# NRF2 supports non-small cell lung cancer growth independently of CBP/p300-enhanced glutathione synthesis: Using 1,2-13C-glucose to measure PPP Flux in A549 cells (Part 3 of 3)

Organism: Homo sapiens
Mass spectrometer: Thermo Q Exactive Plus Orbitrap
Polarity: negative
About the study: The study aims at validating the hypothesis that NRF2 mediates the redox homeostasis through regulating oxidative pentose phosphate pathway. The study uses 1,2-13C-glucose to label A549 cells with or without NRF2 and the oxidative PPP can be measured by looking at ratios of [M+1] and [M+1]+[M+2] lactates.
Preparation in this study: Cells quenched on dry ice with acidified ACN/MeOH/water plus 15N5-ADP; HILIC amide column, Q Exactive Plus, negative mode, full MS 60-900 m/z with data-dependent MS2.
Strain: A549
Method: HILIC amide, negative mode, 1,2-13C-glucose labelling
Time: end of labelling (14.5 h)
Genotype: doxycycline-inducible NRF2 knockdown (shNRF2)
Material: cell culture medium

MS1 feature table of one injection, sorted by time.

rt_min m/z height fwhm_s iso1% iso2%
4.32 60.031 1.6e5 4 - -
4.32 135.019 1.2e5 9 - -
4.32 249.100 1.2e5 4 - -
4.32 181.009 1.1e6 4 - -
4.32 267.090 1.1e6 3 - -
4.32 128.003 7.4e5 3 - -
4.32 715.039 6.0e5 2 - -
4.32 619.020 6.0e5 2 - -
4.32 82.002 4.5e5 2 - -
4.32 327.057 4.1e5 3 - -
4.32 294.982 3.9e5 3 - -
4.32 345.015 3.5e5 3 - -
4.32 358.995 3.3e5 2 - -
4.32 656.997 2.8e5 1 - -
4.32 390.001 2.5e5 1 - -
4.32 376.985 2.1e5 2 - -
4.32 142.242 1.8e5 3 - -
4.32 175.042 1.6e5 2 - -
4.32 87.044 1.3e5 3 - -
4.32 76.256 1.2e5 2 - -
4.32 387.271 1.2e5 1 - -
4.32 448.996 1.1e5 2 - -
4.33 206.004 1.7e5 3 - -
4.33 207.045 1.1e5 4 - -
4.33 263.012 4.6e5 3 - -
4.33 127.995 3.2e5 3 - -
4.33 142.995 2.1e5 4 - -
4.33 627.018 2.0e5 3 - -
4.33 422.149 1.8e5 2 - -
4.33 109.985 1.3e5 4 - -
4.34 215.014 9.7e5 4 - -
4.34 154.992 5.7e5 3 - -
4.34 197.092 3.2e5 3 - -
4.34 320.997 2.0e5 3 - -
4.34 295.085 1.9e5 3 - -
4.34 191.921 1.7e5 4 - -
4.34 125.004 2.2e5 4 - -
4.34 112.946 1.8e5 4 - -
4.34 284.990 1.8e5 5 - -
4.34 95.980 1.5e5 3 - -
4.34 66.017 1.0e5 4 - -
4.35 147.945 4.3e5 3 - -
4.35 382.012 1.3e5 4 - -
4.35 346.260 1.3e5 4 - -
4.35 269.248 1.2e5 10 - -
4.35 239.201 1.2e5 6 - -
4.35 141.071 9.0e5 3 - -
4.35 134.046 6.1e5 37 - -
4.35 125.899 2.0e5 2 - -
4.35 103.955 1.6e5 4 - -
4.35 85.003 9.4e4 10 - -
4.36 83.024 8.8e5 2 - -
4.36 157.970 2.4e5 1 - -
4.36 148.969 1.5e5 3 - -
4.36 119.946 1.2e5 5 - -
4.36 112.998 1.0e5 2 - -
4.36 311.295 1.0e5 4 - -
4.36 148.905 8.8e4 4 - -
4.36 101.980 2.9e5 2 - -
4.36 184.937 1.8e5 1 - -
4.36 117.927 9.1e5 1 - -
4.36 114.935 7.8e5 2 - -
4.36 96.959 3.5e5 12 - -
4.36 410.049 1.3e5 1 - -
4.36 133.922 1.0e5 6 - -
4.37 96.975 4.0e5 6 - -
4.37 169.876 3.1e5 3 - -
4.37 421.074 2.3e5 3 - -
4.37 372.563 1.3e5 2 - -
4.37 350.028 1.1e5 2 - -
4.37 354.050 1.0e5 6 - -
4.37 325.311 9.6e4 6 - -
4.37 167.877 3.5e5 60 - -
4.37 117.018 3.4e5 4 - -
4.37 125.899 2.5e5 2 - -
4.37 72.992 2.1e5 32 - -
4.37 249.100 1.3e5 6 - -
4.37 131.034 1.1e5 6 - -
4.38 141.523 1.2e5 2 - -
4.38 121.040 1.1e5 6 - -
4.38 234.872 1.1e5 15 - -
4.38 110.035 9.6e4 40 - -
4.38 410.585 3.5e5 3 - -
4.38 284.056 1.9e5 5 - -
4.38 248.960 1.8e5 46 - -
4.38 364.056 1.3e5 2 - -
4.38 109.039 9.1e4 24 - -
4.38 367.039 8.9e4 5 - -
4.39 212.979 1.1e6 49 - -
4.39 364.070 5.0e5 3 32 -
4.39 356.550 3.0e5 2 - -
4.39 419.089 2.9e5 17 - -
4.39 163.518 2.8e5 2 - -
4.39 372.062 2.5e5 3 - -
4.39 343.046 2.0e5 7 - -
4.39 103.002 1.5e5 43 - -
4.39 248.847 1.3e5 8 - -
4.39 447.083 8.9e4 7 - -
4.39 343.059 4.6e5 5 43 -
4.39 424.081 3.4e5 5 62 -
4.39 370.730 2.2e5 6 - -
4.39 125.899 2.0e5 3 - -
4.39 248.986 1.9e5 58 - -
4.39 381.881 1.2e5 3 - -
4.39 162.892 1.0e5 8 - -
4.39 282.384 9.7e4 3 - -
4.40 410.083 6.7e5 7 - -
4.40 143.020 2.4e5 3 - -
4.40 248.962 1.6e5 22 - -
4.40 418.077 1.5e5 10 - -
4.40 128.034 1.1e5 19 - -
4.40 216.992 8.3e4 2 - -
4.40 363.554 2.7e5 7 - -
4.40 164.003 1.1e5 2 - -
4.40 137.035 1.0e5 10 - -
4.40 369.097 9.6e4 16 - -
4.40 121.024 9.2e4 1 - -
4.41 153.007 2.7e5 4 - -
4.41 116.933 3.8e5 3 - -
4.41 223.038 9.2e4 6 - -
4.42 351.012 1.3e6 4 - -
4.42 202.987 4.7e5 85 - -
4.42 417.072 4.2e5 18 - -
4.42 411.086 1.5e5 2 - -
4.42 184.052 1.3e5 5 - -
4.42 171.873 1.3e5 35 - -
4.42 100.932 1.1e5 10 - -
4.42 132.922 8.0e5 29 - -
4.42 205.012 5.9e5 4 26 -
4.42 355.557 2.2e5 10 - -
4.42 238.870 1.2e5 7 - -
4.42 82.258 1.1e5 4 - -
4.42 185.045 9.0e4 6 - -
4.42 156.981 8.4e4 8 - -
4.43 285.040 1.1e6 4 16 -
4.43 241.050 6.0e5 5 18 -
4.43 356.049 6.0e5 19 - -
4.43 96.968 5.9e5 2 - -
4.43 135.970 3.6e5 26 - -
4.43 212.995 1.9e5 5 - -
4.43 378.720 1.7e5 5 - -
4.43 61.989 1.4e5 1 - -
4.43 158.992 9.2e4 6 - -
4.43 175.002 8.7e5 5 19 -
4.43 219.007 1.7e5 14 - -
4.43 71.013 1.5e5 18 - -
4.43 237.871 1.1e5 4 - -
4.43 68.013 1.1e5 30 - -
4.44 125.899 2.6e5 2 - -
4.44 140.961 1.9e5 3 - -
4.44 159.938 1.8e5 21 - -
4.44 141.010 1.8e5 5 - -
4.44 116.922 1.1e5 2 - -
4.44 278.293 8.7e4 3 - -
4.44 155.070 8.4e4 6 - -
4.44 352.016 2.5e5 3 - -
4.44 378.385 1.8e5 6 - -
4.44 213.974 1.7e5 5 - -
4.44 202.025 9.6e4 20 - -
4.44 240.042 8.8e4 4 - -
4.44 143.107 2.3e5 5 - -
4.44 248.846 1.2e5 3 - -
4.45 169.876 3.3e5 5 - -
4.45 206.500 2.4e5 5 - -
4.45 197.060 1.8e5 5 - -
4.45 121.024 1.4e5 3 - -
4.45 130.086 1.3e5 4 - -
4.45 120.063 1.0e5 3 - -
4.45 211.170 9.6e4 3 - -
4.45 142.071 8.7e4 5 - -
4.45 112.014 8.5e4 7 - -
4.46 125.899 2.8e5 3 - -
4.46 240.870 1.6e5 7 - -
4.46 123.055 1.1e5 28 - -
4.46 731.135 9.9e4 6 - -
4.46 114.018 9.6e4 18 - -
4.46 371.058 5.2e5 9 - -
4.46 60.019 2.2e5 3 - -
4.46 174.992 1.9e5 42 - -
4.46 164.079 1.6e5 4 - -
4.46 329.224 1.2e5 3 - -
4.46 401.078 1.2e5 3 - -
4.46 249.100 1.2e5 6 - -
4.46 227.165 1.0e5 17 - -
4.46 456.995 8.3e4 7 - -
4.47 116.968 1.3e5 5 - -
4.47 320.572 1.2e5 3 - -
4.47 383.881 1.2e5 14 - -
4.47 367.566 9.6e4 5 - -
4.47 158.988 8.4e4 7 - -
4.47 255.196 8.3e4 6 - -
4.47 375.553 1.1e6 7 43 -
4.47 342.567 2.3e5 6 - -
4.47 730.131 2.1e5 6 - -
4.47 366.066 2.0e5 6 - -
4.47 130.991 1.9e5 11 - -
4.47 88.987 3.8e5 16 - -
4.47 386.544 1.3e5 4 44 -
4.47 116.923 1.3e5 5 - -
4.47 253.217 8.4e4 9 - -
4.48 174.933 1.5e5 11 - -
4.48 352.858 9.1e4 2 - -
4.48 100.003 1.4e5 25 - -
4.48 276.582 1.1e5 3 - -
4.49 365.565 8.5e5 6 - -
4.49 557.091 1.4e5 7 - -
4.49 321.064 8.5e4 5 - -
4.50 125.899 2.5e5 4 - -
4.50 60.031 1.7e5 5 - -
4.50 155.063 9.0e4 6 - -
4.50 169.876 3.3e5 2 - -
4.50 143.020 1.5e5 3 - -
4.50 218.998 1.2e5 11 - -
4.50 343.069 9.6e4 11 - -
4.51 116.933 3.8e5 5 - -
4.51 242.705 3.2e5 7 56 -
4.51 141.010 1.5e5 5 - -
4.51 357.052 8.3e4 2 - -
4.51 310.036 2.7e5 18 25 -
4.51 203.022 1.5e5 11 - -
4.52 118.926 5.9e5 11 - -
4.52 364.046 4.0e5 8 57 -
4.52 99.924 3.1e5 18 - -
4.52 381.734 2.4e5 4 82 -
4.52 573.104 2.8e5 4 51 -
4.52 376.406 3.3e5 4 57 -
4.52 361.020 2.0e5 3 - -
4.52 180.005 1.8e5 2 - -
4.52 383.733 1.1e5 5 - -
4.53 169.876 2.5e5 2 - -
4.53 248.846 1.1e5 6 - -
4.53 504.759 9.3e4 11 - -
4.54 125.042 6.3e5 30 - -
4.54 85.998 1.0e5 13 - -
4.55 141.021 1.2e5 3 - -
4.55 127.075 8.5e4 14 - -
4.55 116.923 1.4e5 3 - -
4.55 141.070 1.1e5 6 - -
4.55 414.409 1.0e5 10 - -
4.55 166.022 2.3e5 59 - -
4.55 125.899 2.0e5 5 - -
4.55 143.020 1.1e5 2 - -
4.56 364.549 1.5e5 6 - -
4.56 370.060 1.2e5 4 - -
4.56 249.100 1.2e5 6 - -
4.56 574.107 8.7e4 4 - -
4.56 116.933 4.5e5 5 - -
4.56 115.919 2.8e5 45 - -
4.56 362.733 2.5e5 9 - -
4.56 144.065 8.8e4 5 - -
4.57 94.979 1.2e6 26 - -
4.57 407.081 3.5e5 2 65 -
4.57 194.914 1.0e5 6 - -
4.57 544.603 9.4e4 13 - -
4.57 122.024 8.7e4 5 - -
4.57 416.747 1.7e5 11 - -
4.57 565.112 1.2e5 4 - -
4.57 414.743 1.1e5 4 - -
4.57 129.018 1.1e5 17 - -
4.58 371.393 4.3e5 6 39 -
4.58 363.067 1.2e5 8 - -
4.58 193.035 9.1e4 21 - -
4.58 314.930 4.0e5 72 - -
4.58 369.726 1.8e5 7 - -
4.59 178.972 2.2e5 10 - -
4.59 116.968 1.6e5 6 - -
4.59 544.102 1.3e5 11 - -
4.59 276.941 9.5e4 23 - -
4.59 155.063 9.2e4 6 - -
4.59 411.086 9.2e4 2 - -
4.59 279.000 8.3e4 22 - -
4.59 611.126 1.3e5 5 69 -
4.59 278.042 1.1e5 2 - -
4.59 378.317 1.0e5 11 - -
4.59 113.023 9.3e4 9 - -
4.60 60.019 2.6e5 3 - -
4.60 116.923 1.6e5 4 - -
4.60 82.028 1.5e5 30 - -
4.60 172.008 9.2e4 6 - -
4.60 416.413 2.3e5 10 - -
4.60 372.062 1.3e5 4 - -
4.60 189.040 1.3e5 12 - -
4.60 101.059 1.0e5 34 - -
4.61 125.899 2.4e5 5 - -
4.61 216.992 9.0e4 9 - -
4.61 447.083 8.6e4 2 - -
4.61 252.948 8.2e4 16 - -
4.61 407.750 1.1e5 9 - -
4.61 248.846 1.1e5 4 - -
4.62 321.064 2.9e5 7 - -
4.62 387.036 1.8e5 4 48 -
4.62 274.880 2.4e5 50 - -
4.62 209.040 1.8e5 11 - -
4.62 143.020 1.3e5 6 - -
4.63 169.876 3.1e5 5 - -
4.63 244.692 2.2e5 5 38 -
4.63 343.561 2.2e5 8 - -
4.63 238.950 1.0e5 14 - -
4.63 197.048 9.7e4 11 - -
4.63 251.029 2.0e5 3 - -
4.63 127.896 1.9e5 3 - -
4.63 229.039 1.1e5 5 - -
4.63 420.092 8.6e4 18 - -
4.63 237.030 7.6e5 7 - -
4.63 116.933 4.3e5 3 - -
4.63 184.380 3.4e5 6 53 -
4.63 222.366 1.7e5 2 - -
4.63 384.730 1.7e5 5 - -
4.63 282.298 1.6e5 6 - -
4.63 235.697 1.0e5 4 - -
4.64 244.357 4.6e5 7 - -
4.64 295.018 2.3e5 5 - -
4.64 245.036 1.6e5 3 - -
4.64 321.566 1.3e5 6 44 -
4.64 143.914 1.3e5 46 - -
4.64 228.370 7.2e5 7 - -
4.64 566.106 3.0e5 7 - -
4.64 213.706 2.6e5 6 - -
4.64 169.876 2.6e5 2 - -
4.64 368.058 2.4e5 3 - -
4.64 60.019 2.4e5 2 - -
4.64 255.685 1.7e5 3 - -
4.64 116.968 1.6e5 7 - -
4.64 176.842 1.1e5 26 - -
4.64 241.181 1.0e5 12 - -
4.64 249.099 1.0e5 7 - -
4.64 265.042 1.0e5 10 - -
4.64 269.360 1.0e5 8 - -
4.65 311.020 4.4e5 28 - -
4.65 125.899 2.6e5 4 - -
4.65 62.003 2.1e5 7 - -
4.65 61.019 1.6e5 4 - -
4.65 155.063 9.8e4 7 - -
4.65 414.038 9.6e4 5 - -
4.65 155.007 9.3e4 3 - -
4.65 197.154 9.0e4 28 - -
4.65 165.050 8.4e4 3 - -
4.65 237.364 3.3e5 6 - -
4.65 60.031 1.7e5 7 - -
4.65 276.342 1.3e5 5 - -
4.65 127.039 9.5e4 5 - -
4.66 228.704 4.0e5 6 - -
4.66 277.074 3.1e5 6 41 -
4.66 199.043 2.1e5 6 50 -
4.66 255.079 1.6e5 6 - -
4.66 731.115 1.4e5 6 - -
4.66 368.560 1.0e5 7 - -
4.66 377.403 4.9e5 4 - -
4.66 244.036 1.4e5 6 - -
4.66 194.896 9.7e4 6 - -
4.67 135.944 9.6e5 20 - -
4.67 384.061 4.5e5 9 56 -
4.67 60.019 2.2e5 1 - -
4.67 217.011 1.8e5 21 - -
4.67 576.596 1.4e5 4 - -
4.67 362.071 1.4e5 5 - -
4.67 352.858 1.1e5 5 - -
4.67 214.041 1.1e5 6 - -
4.67 99.019 8.6e4 28 - -
4.67 269.026 1.8e5 5 - -
4.67 95.980 1.2e5 2 - -
4.67 384.032 1.1e5 8 - -
4.67 194.914 9.5e4 11 - -
4.68 565.605 4.4e5 7 27 -
4.68 141.070 1.0e5 7 - -
4.68 377.069 8.6e5 7 - -
4.68 378.564 1.5e5 16 62 -
4.68 197.902 9.3e4 18 - -
4.68 282.550 8.2e4 2 - -
4.70 91.029 4.1e5 47 - -
4.70 125.899 2.4e5 2 - -
4.70 372.559 2.4e5 5 53 -
4.70 141.021 8.3e4 2 - -
4.71 134.893 3.8e5 15 - -
4.71 347.043 1.2e5 9 - -
4.71 124.990 1.0e5 9 - -
4.71 370.730 1.0e5 6 - -
4.71 378.386 9.6e4 2 88 -
4.71 116.933 4.2e5 5 - -
4.71 237.951 2.8e5 80 - -
4.71 125.899 2.4e5 2 - -
4.71 169.876 2.2e5 2 - -
4.71 270.889 2.0e5 19 - -
4.71 378.814 1.4e5 2 - -
4.71 143.020 1.1e5 4 - -
4.72 133.013 3.7e5 43 - -
4.72 505.089 1.1e5 14 - -
4.72 94.979 1.2e6 13 - -
4.72 126.055 8.4e4 15 - -
4.73 78.958 4.7e5 48 - -
4.73 99.924 2.6e5 9 - -
4.73 173.003 2.3e5 64 - -
4.74 169.876 2.4e5 4 - -
4.74 120.020 1.0e6 2 - -
4.74 123.901 7.3e5 44 - -
4.74 248.845 1.1e5 7 - -
4.74 234.958 1.0e5 52 - -
4.74 369.726 9.3e4 9 89 -
4.74 373.051 8.3e4 15 - -
4.75 114.933 1.1e6 42 - -
